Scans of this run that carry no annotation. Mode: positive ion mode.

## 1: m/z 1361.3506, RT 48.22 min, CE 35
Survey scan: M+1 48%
m/z (Th) = 576.2712,757.1969,1175.2485,1316.6599
Relative intensity = 92.3,100.0,76.7,84.7

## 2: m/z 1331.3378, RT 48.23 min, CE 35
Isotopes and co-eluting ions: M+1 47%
m/z (Th) = 651.0388,772.3412,1199.5110,1313.6089
Relative intensity = 100.0,50.2,85.0,83.3

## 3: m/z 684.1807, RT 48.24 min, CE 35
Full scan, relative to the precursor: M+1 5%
m/z (Th) = 286.1017,287.0985,288.0469,301.1545,302.1436,303.1414,304.1313,464.1979,465.1777,506.2946,507.2332,549.3281,550.3350,551.2117,552.1917,597.1945,598.1998
Relative intensity = 8.9,8.7,5.6,98.2,100.0,76.1,16.4,5.1,6.1,4.0,5.9,13.2,30.4,83.9,30.3,14.1,5.6

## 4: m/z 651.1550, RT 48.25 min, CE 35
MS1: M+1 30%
m/z (Th) = 271.0986,433.1423,519.1169,565.0925
Relative intensity = 100.0,4.8,66.5,6.0

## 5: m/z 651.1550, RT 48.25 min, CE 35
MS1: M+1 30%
m/z (Th) = 271.1357,433.1600,519.1583,565.1389
Relative intensity = 100.0,4.7,69.1,7.0

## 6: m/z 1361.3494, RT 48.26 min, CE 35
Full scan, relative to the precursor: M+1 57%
m/z (Th) = 1342.3872
Relative intensity = 100.0

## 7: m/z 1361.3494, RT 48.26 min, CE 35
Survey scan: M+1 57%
m/z (Th) = 973.2429,1128.8965,1245.9943,1315.6859
Relative intensity = 62.6,68.3,100.0,94.8

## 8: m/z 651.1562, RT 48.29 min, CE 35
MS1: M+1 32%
m/z (Th) = 271.1163,433.1349,519.1730,565.1130
Relative intensity = 100.0,4.8,71.7,7.1

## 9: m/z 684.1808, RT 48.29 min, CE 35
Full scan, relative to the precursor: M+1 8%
m/z (Th) = 286.1519,287.1403,288.2033,301.1594,302.1402,303.1763,304.2572,465.1153,507.1821,549.2206,550.3423,551.1895,552.1516,597.1669,598.2679
Relative intensity = 9.4,8.1,6.8,100.0,92.2,79.9,14.1,6.0,6.2,13.4,31.3,80.3,26.0,16.4,4.6

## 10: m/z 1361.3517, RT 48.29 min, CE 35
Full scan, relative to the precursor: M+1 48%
m/z (Th) = 968.3182,1302.1865,1343.4808
Relative intensity = 27.3,100.0,85.2

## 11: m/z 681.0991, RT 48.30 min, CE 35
m/z (Th) = 286.1332,301.1276,463.2089,549.2473,595.1166
Relative intensity = 9.3,100.0,5.8,48.8,7.4

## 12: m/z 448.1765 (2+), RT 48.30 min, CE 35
m/z (Th) = 180.9312,310.1316,365.8509,374.5249,382.9539,383.7490,430.2354,439.1340,568.3649
Relative intensity = 4.2,5.1,5.4,22.5,7.6,7.5,5.2,100.0,4.4

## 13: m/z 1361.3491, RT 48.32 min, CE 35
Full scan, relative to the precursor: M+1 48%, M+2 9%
m/z (Th) = 545.2777,999.9604,1297.5117
Relative intensity = 30.9,34.6,100.0

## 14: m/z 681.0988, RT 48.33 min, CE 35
m/z (Th) = 286.1347,301.1060,463.1761,505.1107,549.1320,595.1032
Relative intensity = 9.8,100.0,5.3,4.1,49.4,8.4

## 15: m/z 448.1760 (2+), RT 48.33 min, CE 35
m/z (Th) = 181.0529,310.1689,365.7616,374.4703,383.0181,383.7397,410.1332,430.2856,439.0774,439.7491,568.4202,586.3467
Relative intensity = 4.5,7.9,9.0,26.7,18.8,7.3,6.0,5.5,100.0,6.5,5.8,5.4

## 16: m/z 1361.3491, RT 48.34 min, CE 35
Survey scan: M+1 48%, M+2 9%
m/z (Th) = 518.4363,1146.8406,1169.5084,1184.8938,1256.6406,1281.3660,1303.6628,1320.0491,1327.7365,1344.6448
Relative intensity = 30.8,33.4,33.5,100.0,31.1,31.0,86.8,28.2,37.0,61.5

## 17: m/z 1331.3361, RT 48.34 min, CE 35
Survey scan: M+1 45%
m/z (Th) = 1066.4532,1220.5552
Relative intensity = 90.9,100.0

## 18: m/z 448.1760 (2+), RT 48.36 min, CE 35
m/z (Th) = 310.0849,365.6055,374.4203,382.9793,383.7850,409.9997,430.4445,439.0451,568.2928,586.3910
Relative intensity = 7.6,7.2,26.1,18.6,4.5,5.1,9.7,100.0,4.7,4.8

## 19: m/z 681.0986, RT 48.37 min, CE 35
m/z (Th) = 286.1116,301.1168,463.2012,549.1520,595.0798
Relative intensity = 9.1,100.0,4.8,50.8,6.8

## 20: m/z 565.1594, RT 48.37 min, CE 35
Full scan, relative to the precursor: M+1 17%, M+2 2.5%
m/z (Th) = 271.1593,317.1613,403.2367,433.1149,547.2242
Relative intensity = 100.0,21.9,4.5,53.8,7.4

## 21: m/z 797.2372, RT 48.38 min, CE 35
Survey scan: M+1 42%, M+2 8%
m/z (Th) = 333.2352,386.7401,461.2510,475.3198,520.1001,537.1791,547.3771,548.2249,549.1910,553.6437,564.5192,619.0775,667.6612,690.2441,703.9012,707.3104,727.8862,729.1777,771.8884,775.9767,778.5132,779.3562
Relative intensity = 35.4,17.7,19.9,20.5,21.3,22.7,22.8,19.9,63.6,23.0,29.8,17.3,37.0,22.7,25.5,36.8,17.7,17.3,46.9,56.4,47.0,100.0

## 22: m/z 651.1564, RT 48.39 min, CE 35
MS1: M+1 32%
m/z (Th) = 271.2156,272.1115,273.1263,435.2941,467.4084,519.1293,520.2104,521.2468,567.1164,638.9858
Relative intensity = 90.0,63.6,55.0,5.1,4.9,16.5,32.9,100.0,6.8,4.2

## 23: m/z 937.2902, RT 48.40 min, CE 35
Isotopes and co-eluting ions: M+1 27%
m/z (Th) = 449.2816,536.0031,549.2543,579.6393,607.2220,757.9511,771.6044,775.8665,861.4939,874.5715,875.4596,900.9197,906.1309,918.1837,919.3585,920.3413
Relative intensity = 59.0,32.3,63.6,46.1,68.0,77.1,41.2,45.7,28.2,41.3,95.1,82.1,36.7,100.0,91.3,59.8

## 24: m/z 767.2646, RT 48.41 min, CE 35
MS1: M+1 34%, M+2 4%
m/z (Th) = 219.0573,265.1080,291.3316,301.1465,323.2864,325.3726,335.1556,409.1841,427.2269,455.2830,557.2167,597.3393,631.5313,635.1274,701.5611,702.6248,730.3151,737.0410,738.0570,744.0258,748.3055,749.1440
Relative intensity = 24.8,100.0,13.7,42.0,20.2,19.6,14.2,16.1,26.6,12.5,12.4,16.5,14.3,24.8,23.1,12.2,15.4,46.5,13.0,13.6,71.6,57.2

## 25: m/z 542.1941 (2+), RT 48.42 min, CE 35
m/z (Th) = 408.7776,426.2460,449.6328,450.6824,452.8874,458.7433,459.7626,461.7857,467.8513,468.7188,476.7282,477.7245,486.8179,504.0358,504.8321,515.2534,523.3458,524.2000,525.2860,526.2833,532.6279,533.2767
Relative intensity = 10.4,9.1,5.9,28.8,7.8,10.7,42.2,7.5,31.1,100.0,19.8,70.5,11.6,15.6,15.2,9.8,46.2,89.8,8.1,37.9,64.1,46.2

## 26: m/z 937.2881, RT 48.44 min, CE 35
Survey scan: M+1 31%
m/z (Th) = 606.3394,628.1583,649.9553,773.7877,775.3558,789.1103,791.3492,808.2460,865.7416,900.3611,918.3720,919.1268
Relative intensity = 35.6,29.2,52.3,32.4,26.1,38.7,60.9,32.8,74.5,51.4,35.5,100.0

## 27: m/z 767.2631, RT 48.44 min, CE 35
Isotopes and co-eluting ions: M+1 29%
m/z (Th) = 219.1411,265.1907,271.0834,291.1140,301.2031,325.2716,426.9341,463.3222,466.0639,474.2116,482.8514,513.8154,571.1972,678.6389,701.3410,730.6591,731.3444,736.7034,748.4618,749.1023,754.2815,757.9527
Relative intensity = 6.5,100.0,18.7,9.5,14.7,8.2,9.6,7.8,15.0,7.9,6.2,7.0,6.5,6.9,10.0,11.0,7.3,32.8,19.0,13.8,16.9,7.8

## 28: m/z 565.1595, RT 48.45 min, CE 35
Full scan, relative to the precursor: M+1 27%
m/z (Th) = 271.1802,317.1054,403.3268,433.2051,500.0322,547.2004
Relative intensity = 100.0,76.5,5.6,49.4,4.3,6.7

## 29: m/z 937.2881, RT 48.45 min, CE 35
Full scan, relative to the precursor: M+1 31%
m/z (Th) = 500.9127,739.0152,742.4944,758.4127,808.1926,839.1132,852.0480,862.2791,893.5192,908.1293,920.6173
Relative intensity = 30.9,30.9,37.3,31.2,100.0,41.8,42.2,22.7,36.4,33.5,25.4

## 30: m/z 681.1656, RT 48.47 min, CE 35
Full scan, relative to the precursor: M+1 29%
m/z (Th) = 286.1182,301.1522,463.2026,549.1476,595.1375
Relative intensity = 9.3,100.0,5.0,52.1,6.5

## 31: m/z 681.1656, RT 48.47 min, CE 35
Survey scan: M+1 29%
m/z (Th) = 286.1653,301.1376,302.1418,463.1300,549.1359,550.1401,595.1106
Relative intensity = 10.0,100.0,6.2,4.1,57.0,5.5,7.4

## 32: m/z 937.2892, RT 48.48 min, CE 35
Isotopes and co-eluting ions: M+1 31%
m/z (Th) = 390.4752,604.4285,624.2179,627.0352,633.4261,775.5412,806.3937,807.3937,876.6575,893.3277,905.3594,919.0151,925.3674
Relative intensity = 28.4,21.0,28.5,38.7,44.3,36.9,21.0,31.0,46.1,66.7,26.2,100.0,61.9

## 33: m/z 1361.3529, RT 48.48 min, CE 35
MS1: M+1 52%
m/z (Th) = 494.4087,712.9948,927.0491,1186.4811,1308.4204
Relative intensity = 52.4,73.1,47.7,100.0,39.4

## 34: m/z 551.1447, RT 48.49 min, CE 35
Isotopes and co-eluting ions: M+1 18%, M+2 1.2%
m/z (Th) = 301.0996,302.2603,303.2036,327.2179,345.1935,369.2352,383.1579,411.2731,464.1708,515.0649,532.5233,533.1539
Relative intensity = 16.2,19.3,100.0,6.8,15.1,5.5,4.8,7.5,6.1,13.1,5.2,39.6

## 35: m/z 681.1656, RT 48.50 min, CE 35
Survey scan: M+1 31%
m/z (Th) = 286.1898,301.1275,463.1288,549.2328,595.0711
Relative intensity = 9.5,100.0,5.1,52.8,7.0

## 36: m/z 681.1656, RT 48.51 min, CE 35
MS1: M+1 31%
m/z (Th) = 286.1719,301.1781,302.2579,549.1719,550.2910,595.1199
Relative intensity = 9.5,100.0,6.2,58.1,4.7,7.4

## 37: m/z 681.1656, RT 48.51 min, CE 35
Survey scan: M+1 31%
m/z (Th) = 286.0497,287.1414,301.1299,302.1367,303.2344,464.2195,506.2103,549.3408,550.2158,551.1649,596.1629
Relative intensity = 9.0,8.8,90.5,100.0,14.0,7.3,5.7,24.9,76.1,18.4,11.3

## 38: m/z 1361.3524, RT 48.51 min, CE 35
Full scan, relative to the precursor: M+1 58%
m/z (Th) = 1126.6871,1345.7114
Relative intensity = 37.6,100.0

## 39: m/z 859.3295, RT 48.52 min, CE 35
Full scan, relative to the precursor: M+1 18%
m/z (Th) = 447.2444,475.2510,506.4923,550.2654,551.2278,841.3190
Relative intensity = 4.2,14.0,5.0,100.0,4.8,22.4

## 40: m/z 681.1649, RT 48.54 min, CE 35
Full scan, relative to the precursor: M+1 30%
m/z (Th) = 286.1155,301.1295,463.1912,549.1243,595.1590
Relative intensity = 9.3,100.0,4.7,50.4,6.4

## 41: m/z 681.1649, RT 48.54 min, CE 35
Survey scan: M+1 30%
m/z (Th) = 286.0905,301.1662,302.1700,463.1365,549.1268,550.1443,595.1069
Relative intensity = 9.1,100.0,5.9,4.4,57.3,5.8,7.6

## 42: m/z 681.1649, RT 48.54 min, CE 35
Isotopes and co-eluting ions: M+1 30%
m/z (Th) = 286.1460,287.0761,288.0808,301.1257,302.1614,303.1415,465.2438,507.1753,549.1832,550.2243,551.2491,597.1868
Relative intensity = 10.3,7.0,6.1,100.0,77.3,67.8,7.2,5.4,14.6,32.6,86.0,11.7

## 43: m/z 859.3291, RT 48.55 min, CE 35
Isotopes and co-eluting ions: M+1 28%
m/z (Th) = 447.2336,475.2125,506.4561,550.2648,841.4493
Relative intensity = 4.1,13.0,4.6,100.0,17.5

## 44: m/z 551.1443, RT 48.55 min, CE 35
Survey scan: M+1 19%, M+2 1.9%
m/z (Th) = 179.0753,301.1642,302.2565,303.1150,327.2402,345.0901,369.2320,411.1960,464.0671,465.1732,515.2466,532.6722,533.2892
Relative intensity = 5.0,18.8,25.0,100.0,7.3,12.4,4.5,6.4,5.8,5.9,14.1,12.8,36.6

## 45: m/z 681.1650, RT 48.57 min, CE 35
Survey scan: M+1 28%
m/z (Th) = 286.0745,287.1083,288.1115,301.1224,302.1362,303.2131,465.1901,507.2302,549.1674,550.1689,551.2476,596.3433,597.2670
Relative intensity = 9.3,6.4,4.3,100.0,76.7,62.6,5.3,5.6,14.2,33.7,82.7,5.3,11.2

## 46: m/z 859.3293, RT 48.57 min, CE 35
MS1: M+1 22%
m/z (Th) = 475.2913,506.2798,549.4251,550.3212,840.8394,841.5435
Relative intensity = 13.4,6.0,5.8,100.0,8.0,15.0

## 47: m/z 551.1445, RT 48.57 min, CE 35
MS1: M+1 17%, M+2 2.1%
m/z (Th) = 178.9992,301.1460,302.1897,303.1456,327.1061,345.2003,369.2692,411.1811,464.1313,465.2537,515.1349,532.5615,533.2488
Relative intensity = 4.0,22.0,26.4,100.0,5.9,16.4,6.1,7.4,7.8,6.2,19.5,9.4,44.1

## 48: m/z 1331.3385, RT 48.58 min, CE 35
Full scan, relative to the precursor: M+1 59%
m/z (Th) = 729.9694,988.2510,1199.4966
Relative intensity = 100.0,87.2,92.7

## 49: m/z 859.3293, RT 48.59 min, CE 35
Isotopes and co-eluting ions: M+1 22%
m/z (Th) = 475.2538,506.3056,550.3055,551.2911,841.4011,842.4799
Relative intensity = 12.8,5.8,100.0,20.1,17.2,4.5

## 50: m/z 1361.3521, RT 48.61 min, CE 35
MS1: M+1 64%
m/z (Th) = 1346.5034
Relative intensity = 100.0

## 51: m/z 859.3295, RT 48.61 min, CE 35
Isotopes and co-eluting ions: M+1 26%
m/z (Th) = 475.2684,506.3151,550.2750,551.3052,841.3600,842.4095
Relative intensity = 12.2,5.8,100.0,18.4,16.2,5.6

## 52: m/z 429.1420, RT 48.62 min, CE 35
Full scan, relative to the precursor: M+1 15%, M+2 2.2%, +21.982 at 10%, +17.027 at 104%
m/z (Th) = 225.2300,253.1736,263.2450,305.6818,307.2303,343.3914,355.8165,359.1552,364.3354,373.1260,381.1677,398.3704,411.1491,412.1854
Relative intensity = 10.4,16.7,9.1,13.5,10.2,9.1,19.3,11.3,22.9,11.4,10.2,13.5,100.0,23.7

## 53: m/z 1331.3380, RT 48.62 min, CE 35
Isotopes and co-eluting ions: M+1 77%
m/z (Th) = 1312.2085
Relative intensity = 100.0

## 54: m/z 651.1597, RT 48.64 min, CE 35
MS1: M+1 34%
m/z (Th) = 271.0909,433.1760,519.1105,565.1061
Relative intensity = 100.0,4.6,66.9,5.9

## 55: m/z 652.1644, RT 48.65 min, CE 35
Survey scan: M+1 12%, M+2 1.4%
m/z (Th) = 271.0927,272.1181,433.1887,519.1656,520.2015,565.0668
Relative intensity = 100.0,11.4,4.1,67.6,12.5,7.0

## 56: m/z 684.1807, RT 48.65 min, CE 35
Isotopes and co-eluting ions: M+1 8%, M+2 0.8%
m/z (Th) = 286.0513,287.0520,288.2061,301.0928,302.1514,303.1336,304.2018,465.2027,507.2816,549.1625,550.3013,551.2001,552.1614,596.3059,597.1575,598.1182
Relative intensity = 11.9,9.2,7.5,100.0,99.9,82.3,17.1,6.5,6.0,15.0,31.7,87.3,36.0,4.1,12.7,5.6

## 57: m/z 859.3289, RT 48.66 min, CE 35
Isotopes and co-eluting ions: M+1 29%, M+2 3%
m/z (Th) = 475.2314,506.3792,550.3438,551.3248,841.3958,842.4120
Relative intensity = 11.1,5.0,100.0,17.7,17.2,4.8

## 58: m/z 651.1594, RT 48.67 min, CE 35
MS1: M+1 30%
m/z (Th) = 271.1042,433.1852,519.1628,565.1428
Relative intensity = 100.0,5.3,64.5,5.8

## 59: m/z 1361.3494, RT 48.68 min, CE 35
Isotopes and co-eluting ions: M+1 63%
m/z (Th) = 1213.5806,1274.5237
Relative intensity = 99.6,100.0

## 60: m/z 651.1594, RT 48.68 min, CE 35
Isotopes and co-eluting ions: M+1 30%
m/z (Th) = 271.0872,433.1552,475.1763,519.1720,565.1125
Relative intensity = 100.0,4.8,4.3,70.7,7.1

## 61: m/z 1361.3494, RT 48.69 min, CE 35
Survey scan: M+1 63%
m/z (Th) = 681.2514,813.3729
Relative intensity = 100.0,65.8

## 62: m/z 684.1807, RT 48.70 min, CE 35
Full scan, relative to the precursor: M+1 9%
m/z (Th) = 286.1695,287.1457,288.1374,301.1727,302.1204,303.1460,304.2222,464.2191,466.1822,508.1810,549.2453,550.2095,551.2994,552.2831,597.2297,598.2136
Relative intensity = 9.4,6.1,9.2,88.2,100.0,73.6,36.1,4.1,6.6,4.8,7.1,26.5,50.6,71.0,4.5,14.4

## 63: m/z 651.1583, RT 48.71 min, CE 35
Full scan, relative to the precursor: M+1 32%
m/z (Th) = 271.1165,433.1342,519.1533,565.1275
Relative intensity = 100.0,4.8,72.4,7.0

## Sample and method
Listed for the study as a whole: Petroselinum crispum, blank sample
Acquired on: LTQ-FT (Thermo Fisher Scientific)
Run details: organism: Petroselinum crispum; treatment: cultivation shelf grown, 34S labeled; tissue: root; cultivar: Paramount
Title: LC-MS analysis of parsley
